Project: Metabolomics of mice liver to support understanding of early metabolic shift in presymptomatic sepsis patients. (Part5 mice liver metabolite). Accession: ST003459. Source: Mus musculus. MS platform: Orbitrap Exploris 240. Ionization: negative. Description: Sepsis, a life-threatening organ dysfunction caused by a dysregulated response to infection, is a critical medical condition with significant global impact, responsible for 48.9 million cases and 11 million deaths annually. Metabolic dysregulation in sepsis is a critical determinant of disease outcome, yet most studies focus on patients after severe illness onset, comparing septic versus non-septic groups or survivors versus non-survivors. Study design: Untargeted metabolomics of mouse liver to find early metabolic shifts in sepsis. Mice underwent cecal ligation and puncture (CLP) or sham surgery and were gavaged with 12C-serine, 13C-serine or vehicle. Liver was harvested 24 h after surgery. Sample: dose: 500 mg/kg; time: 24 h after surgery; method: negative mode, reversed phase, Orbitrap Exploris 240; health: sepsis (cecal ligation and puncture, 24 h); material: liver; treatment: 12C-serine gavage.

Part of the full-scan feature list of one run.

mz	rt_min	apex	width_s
527.808	9.29	8.8e4	7
390.872	9.29	5.3e4	15
486.787	9.29	5.1e4	51
162.934	9.29	4.6e4	39
176.949	9.29	4.5e4	34
342.825	9.29	4.1e4	12
367.877	9.29	4.0e4	9
223.951	9.29	3.5e4	29
147.942	9.29	3.4e4	13
579.812	9.29	3.4e4	5
261.900	9.29	3.2e4	7
451.808	9.29	3.2e4	11
134.988	9.29	3.2e4	8
250.145	9.30	7.9e4	3
478.777	9.30	5.0e4	162
474.193	9.30	3.9e4	13
403.850	9.30	3.4e4	7
678.796	9.30	3.3e4	9
483.792	9.30	3.2e4	5
271.874	9.30	3.0e4	5
407.879	9.31	3.9e4	24
517.779	9.31	3.9e4	31
414.851	9.31	3.8e4	12
669.750	9.31	3.5e4	41
464.879	9.31	3.4e4	6
657.716	9.31	2.9e4	7
371.292	9.32	5.6e4	3
240.856	9.32	3.0e4	6
464.164	9.32	3.0e4	7
147.939	9.33	3.6e4	27
522.776	9.33	3.4e4	6
131.944	9.33	3.3e4	18
493.855	9.33	3.1e4	8
748.727	9.33	3.0e4	5
372.901	9.33	2.9e4	6
212.921	9.34	6.6e4	47
597.790	9.34	6.0e4	14
231.871	9.34	4.7e4	18
544.818	9.34	4.4e4	7
357.922	9.34	4.1e4	14
462.878	9.35	9.2e4	6
754.741	9.35	6.4e4	7
474.781	9.35	4.3e4	51
624.755	9.35	4.0e4	20
294.880	9.35	3.8e4	41
617.767	9.35	3.3e4	16
178.904	9.36	4.4e4	30
458.862	9.36	4.3e4	16
314.848	9.36	2.9e4	5
216.883	9.37	6.5e4	22
598.854	9.37	5.4e4	37
464.803	9.37	4.2e4	64
218.952	9.37	3.6e4	12
557.813	9.37	3.0e4	5
278.890	9.39	3.7e4	13
417.848	9.39	3.5e4	5
182.902	9.39	3.4e4	13
248.922	9.39	3.3e4	6
238.858	9.40	4.6e4	13
318.798	9.40	3.9e4	22
539.826	9.40	3.5e4	9
327.906	9.40	3.4e4	6
394.817	9.40	3.0e4	8
482.167	9.41	9.1e4	12
361.167	9.41	6.7e4	4
378.157	9.41	5.6e4	3
165.844	9.41	5.3e4	44
256.868	9.41	4.1e4	69
429.155	9.41	4.0e4	3
285.853	9.41	3.7e4	13
309.174	9.41	3.3e4	11
617.044	9.42	4.6e4	5
204.897	9.42	4.0e4	10
186.934	9.42	3.9e4	59
221.842	9.42	3.8e4	22
84.991	9.42	3.4e4	7
679.705	9.42	3.3e4	6
461.160	9.43	1.2e5	8
471.115	9.43	1.1e5	7
539.102	9.43	1.0e5	7
410.162	9.43	9.0e4	7
102.934	9.43	8.3e4	23
492.195	9.43	8.2e4	9
675.078	9.43	6.4e4	7
607.090	9.43	5.8e4	7
214.926	9.43	3.8e4	26
105.017	9.43	3.1e4	8
451.808	9.43	3.0e4	5
223.901	9.44	1.1e5	13
484.163	9.44	6.8e4	9
147.947	9.44	5.0e4	21
673.742	9.44	5.0e4	15
171.947	9.44	4.8e4	18
522.776	9.44	3.5e4	17
444.879	9.44	3.3e4	5
306.859	9.44	3.3e4	5
494.192	9.44	3.1e4	9
136.906	9.44	3.0e4	39
502.224	9.45	4.9e4	11
666.060	9.45	4.8e4	13
474.193	9.45	4.1e4	10
187.889	9.45	3.6e4	21
290.890	9.45	3.4e4	5
251.915	9.45	3.3e4	6
126.905	9.45	3.1e4	5
180.919	9.45	3.1e4	7
202.929	9.45	3.0e4	3
229.874	9.46	1.1e5	62
348.839	9.46	3.7e4	14
149.004	9.46	3.7e4	12
617.767	9.46	3.5e4	7
398.887	9.46	3.2e4	12
756.741	9.47	2.9e4	7
289.895	9.48	4.0e4	5
344.864	9.48	3.2e4	11
156.895	9.48	2.9e4	5
519.778	9.50	3.7e4	40
306.908	9.50	3.1e4	16
538.826	9.50	3.0e4	4
355.849	9.50	2.9e4	7
309.857	9.51	4.1e4	54
216.871	9.51	4.0e4	22
417.850	9.51	3.8e4	14
174.926	9.51	3.8e4	6
141.936	9.51	3.4e4	9
414.851	9.51	3.3e4	12
191.936	9.52	2.9e4	5
617.358	9.53	1.5e5	4
403.850	9.53	3.4e4	7
210.867	9.54	5.8e4	85
330.827	9.54	3.1e4	6
223.901	9.55	1.1e5	3
541.824	9.55	3.6e4	21
117.000	9.55	3.5e4	17
557.814	9.55	2.9e4	5
661.384	9.56	9.3e4	4
404.954	9.56	3.1e4	10
330.899	9.56	3.0e4	21
218.952	9.57	3.6e4	5
690.750	9.57	3.4e4	16
199.887	9.58	4.0e4	27
394.175	9.58	3.9e4	3
182.902	9.58	3.4e4	13
507.875	9.58	3.0e4	3
173.876	9.58	3.0e4	4
278.890	9.59	4.1e4	21
179.903	9.59	3.3e4	8
582.881	9.59	3.2e4	9
223.901	9.60	1.1e5	5
705.410	9.60	4.5e4	4
214.880	9.60	3.6e4	12
84.991	9.60	3.0e4	9
324.846	9.62	3.3e4	10
669.750	9.63	4.0e4	26
463.890	9.63	3.9e4	7
248.922	9.63	3.2e4	9
152.978	9.63	3.2e4	5
498.785	9.64	1.6e5	4
749.437	9.64	3.5e4	3
666.842	9.64	3.4e4	5
679.706	9.64	3.1e4	14
290.890	9.65	3.2e4	14
462.878	9.66	8.4e4	57
250.884	9.66	5.2e4	106
219.951	9.67	1.3e5	9
132.923	9.67	1.3e5	7
223.901	9.67	9.8e4	9
158.939	9.67	8.1e4	7
342.825	9.67	5.5e4	12
496.790	9.67	5.2e4	55
114.949	9.67	4.7e4	9
223.951	9.67	4.5e4	54
130.936	9.68	1.2e5	7
83.931	9.68	4.4e4	16
171.947	9.68	4.3e4	8
235.827	9.68	3.9e4	7
422.231	9.68	3.4e4	3
181.907	9.68	3.3e4	18
324.908	9.68	3.1e4	13
292.883	9.68	2.9e4	7
147.935	9.68	2.9e4	5
102.934	9.69	7.4e4	9
394.817	9.69	3.3e4	9
98.939	9.70	1.5e5	7
183.856	9.70	1.1e5	6
350.858	9.70	1.0e5	7
262.858	9.70	8.2e4	7
199.851	9.70	6.9e4	5
201.867	9.70	6.2e4	7
174.926	9.70	6.0e4	9
127.942	9.70	5.9e4	22
259.872	9.70	4.9e4	5
104.929	9.70	4.6e4	41
678.796	9.70	4.5e4	29
482.811	9.70	3.8e4	10
157.863	9.70	3.5e4	16
231.871	9.70	3.5e4	32
284.878	9.70	2.9e4	6
159.947	9.70	2.9e4	4
333.865	9.70	2.8e4	6
766.695	9.71	3.5e4	9
159.887	9.71	3.5e4	28
299.825	9.71	3.4e4	5
538.801	9.71	3.3e4	13
464.879	9.71	3.0e4	5
365.885	9.71	2.9e4	15
343.893	9.73	3.1e4	15
520.911	9.73	3.0e4	10
159.008	9.73	2.9e4	6
119.033	9.73	2.8e4	9
619.767	9.74	5.6e4	90
579.811	9.74	4.0e4	26
344.864	9.74	3.2e4	8
535.808	9.74	3.2e4	4
84.991	9.75	3.6e4	24
166.994	9.75	3.0e4	9
667.705	9.75	3.0e4	7
328.890	9.75	2.9e4	9
147.942	9.75	2.8e4	26
611.717	9.76	4.2e4	28
673.742	9.76	3.7e4	11
154.974	9.76	2.8e4	5
744.785	9.77	4.2e4	28
464.163	9.77	3.2e4	5
134.988	9.77	3.0e4	4
598.854	9.78	4.8e4	55
185.875	9.78	3.1e4	7
518.831	9.79	3.5e4	9
155.897	9.80	4.9e4	140
173.876	9.80	3.3e4	13
256.921	9.80	3.2e4	24
418.846	9.80	3.2e4	3
214.880	9.81	4.0e4	10
233.890	9.81	3.9e4	14
325.907	9.81	3.6e4	22
550.799	9.81	3.0e4	5
219.951	9.82	1.1e5	12
260.917	9.82	4.5e4	65
353.213	9.82	3.9e4	3
260.902	9.82	3.2e4	11
624.708	9.83	3.7e4	17
302.874	9.83	3.7e4	23
146.884	9.83	3.5e4	9
165.894	9.85	3.4e4	6
384.874	9.85	3.4e4	10
397.139	9.85	3.3e4	5
437.814	9.85	2.9e4	5
573.789	9.86	4.2e4	38
500.784	9.87	4.3e4	5
285.853	9.87	3.4e4	21
327.906	9.87	3.1e4	22
117.000	9.87	2.9e4	12
102.934	9.88	9.4e4	10
384.861	9.88	7.3e4	34
184.890	9.88	3.7e4	32
372.900	9.88	3.2e4	6
100.953	9.88	3.1e4	9
610.810	9.89	5.1e4	214
355.849	9.89	3.4e4	13
251.915	9.89	3.1e4	9
308.864	9.90	4.1e4	33
790.697	9.90	3.0e4	16
557.871	9.91	3.0e4	10
263.866	9.92	5.0e4	76
530.792	9.92	3.4e4	15
290.890	9.92	3.2e4	5
398.887	9.92	3.2e4	11
690.750	9.93	4.7e4	12
672.780	9.93	3.8e4	39
171.947	9.93	3.3e4	3
518.831	9.93	3.2e4	7
187.097	9.93	2.9e4	3
223.902	9.95	1.2e5	31
83.931	9.95	3.8e4	9
209.919	9.95	3.7e4	6
203.074	9.95	3.2e4	9
219.951	9.96	9.9e4	11
130.984	9.96	3.6e4	59
437.814	9.96	3.5e4	3
350.858	9.96	3.3e4	11
342.825	9.96	2.8e4	13
146.884	9.96	2.8e4	5
251.938	9.97	3.9e4	44
611.718	9.97	3.9e4	6
236.879	9.97	3.5e4	11
679.704	9.97	3.1e4	5
596.011	9.98	1.6e5	4
270.971	9.98	5.0e4	203
191.932	9.98	4.8e4	11
489.825	9.98	4.3e4	83
305.870	9.98	3.9e4	69
507.876	9.99	4.3e4	21
544.819	9.99	4.3e4	51
141.868	9.99	3.4e4	7
276.896	9.99	3.1e4	5
224.909	10.00	4.7e4	54
124.891	10.00	4.4e4	34
556.720	10.00	4.1e4	93
176.949	10.00	3.8e4	22
290.890	10.00	3.5e4	5
407.187	10.01	1.2e5	6
127.942	10.01	6.1e4	14
485.131	10.01	5.7e4	7
475.175	10.01	5.1e4	7
564.331	10.02	1.3e5	4
393.894	10.02	5.7e4	213
358.841	10.02	5.0e4	113
199.887	10.02	4.3e4	38
744.784	10.02	4.2e4	8
342.854	10.02	4.0e4	45
262.858	10.02	3.5e4	25
418.846	10.02	3.4e4	6
539.826	10.02	3.3e4	15
306.908	10.02	3.3e4	6
248.922	10.02	3.3e4	9
209.928	10.02	3.1e4	11
390.098	10.03	6.1e4	3
667.705	10.03	3.4e4	9
320.834	10.03	3.1e4	10
341.076	10.04	7.1e4	3
370.040	10.04	4.4e4	3
380.069	10.04	4.3e4	4
553.118	10.04	4.0e4	5
357.922	10.04	4.0e4	42
367.877	10.04	3.8e4	15
216.870	10.04	3.7e4	39
309.174	10.04	3.6e4	5
299.096	10.04	3.3e4	3
756.741	10.04	2.9e4	15
576.862	10.05	3.7e4	51
132.923	10.05	3.7e4	13
192.890	10.05	3.0e4	4
145.925	10.05	2.8e4	11
616.768	10.07	3.4e4	4
186.113	10.07	3.2e4	7
402.851	10.07	3.1e4	8
146.942	10.07	2.9e4	15
246.908	10.08	3.5e4	8
398.887	10.08	3.5e4	5
293.179	10.08	3.3e4	4
102.934	10.09	8.5e4	19
156.895	10.09	3.6e4	43
204.897	10.09	3.4e4	6
184.890	10.10	4.3e4	35
162.934	10.10	4.0e4	22
407.879	10.10	3.5e4	20
237.959	10.10	3.1e4	3
464.164	10.10	3.0e4	12
306.859	10.11	3.8e4	3
274.960	10.11	3.5e4	72
117.000	10.11	3.2e4	10
778.710	10.11	3.0e4	8
260.917	10.12	4.6e4	27
480.793	10.12	2.9e4	5
187.097	10.12	2.8e4	7
748.723	10.13	3.1e4	5
219.845	10.14	5.0e4	157
146.884	10.14	3.9e4	11
553.876	10.14	3.4e4	29
181.907	10.14	3.2e4	22
170.833	10.14	3.1e4	7
355.849	10.14	2.8e4	3
200.859	10.15	6.2e4	5
204.974	10.15	4.0e4	15
218.868	10.15	3.7e4	6
350.858	10.15	3.5e4	9
527.808	10.15	3.3e4	6
335.881	10.15	3.2e4	4
219.951	10.16	1.2e5	12
518.831	10.16	4.0e4	9
507.835	10.16	3.3e4	5
290.890	10.18	3.1e4	3
261.881	10.18	2.8e4	10
174.952	10.18	2.8e4	8
672.780	10.19	4.0e4	20
530.792	10.19	2.9e4	9
417.849	10.20	3.2e4	17
131.944	10.20	3.1e4	7
481.793	10.20	3.0e4	4
147.935	10.21	3.7e4	18
288.936	10.21	3.5e4	37
488.780	10.21	3.4e4	5
256.868	10.22	4.2e4	31
414.851	10.22	3.2e4	18
407.187	10.23	5.1e4	3
591.762	10.23	2.9e4	7
289.895	10.24	5.0e4	46
624.755	10.24	4.1e4	42
341.196	10.24	4.0e4	5
233.890	10.24	3.9e4	24
790.696	10.24	3.4e4	7
579.813	10.24	3.2e4	9
520.911	10.24	2.8e4	6
463.890	10.25	3.7e4	20
189.940	10.25	3.2e4	30
477.778	10.25	3.1e4	19
223.901	10.26	9.4e4	7
241.914	10.26	6.0e4	7
576.863	10.26	4.9e4	21
198.932	10.26	4.4e4	90
